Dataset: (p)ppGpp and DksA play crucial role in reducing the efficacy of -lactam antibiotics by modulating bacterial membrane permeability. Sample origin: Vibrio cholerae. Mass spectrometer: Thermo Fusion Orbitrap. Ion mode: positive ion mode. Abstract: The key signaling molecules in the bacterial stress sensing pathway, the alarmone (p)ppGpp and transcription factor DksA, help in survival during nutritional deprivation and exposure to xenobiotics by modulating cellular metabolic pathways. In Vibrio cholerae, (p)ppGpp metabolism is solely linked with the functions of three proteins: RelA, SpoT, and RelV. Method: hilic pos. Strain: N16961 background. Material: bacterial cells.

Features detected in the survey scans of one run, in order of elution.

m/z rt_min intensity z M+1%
227.212 20.58 8.9e3 - -
906.260 20.58 5.9e3 - -
254.223 20.61 3.1e4 - -
247.181 20.61 2.0e4 - -
392.658 20.61 1.3e4 - -
390.660 20.61 1.1e4 - -
327.772 20.61 7.8e3 - -
468.390 20.61 7.0e3 - -
226.159 20.61 6.8e3 - -
394.347 20.61 5.6e3 - -
329.765 20.64 6.8e3 - -
269.814 20.67 8.4e3 - -
292.793 20.67 6.8e3 - -
548.536 20.67 6.3e3 - -
307.190 20.67 5.7e3 - -
213.196 20.70 1.5e4 - -
658.510 20.70 5.8e3 - -
429.240 20.70 5.7e3 - -
240.207 20.73 2.6e4 - -
131.162 20.76 1.1e4 - -
309.247 20.76 7.6e3 - -
209.201 20.79 6.0e3 - -
157.170 20.81 7.4e3 - -
221.138 20.81 7.0e3 - -
200.184 20.81 6.0e3 - -
207.159 20.84 5.8e3 - -
226.191 20.87 5.3e4 1 13
361.981 20.87 6.3e3 - -
137.107 20.87 5.9e3 - -
703.422 20.87 5.8e3 - -
212.118 20.93 1.1e4 - -
434.642 20.93 5.9e3 - -
185.165 20.99 2.4e4 - -
182.190 20.99 1.4e4 - -
343.746 20.99 6.1e3 - -
438.631 21.02 6.6e3 - -
659.440 21.02 6.5e3 - -
206.154 21.05 1.0e4 - -
212.176 21.08 2.5e4 - -
502.244 21.08 6.6e3 - -
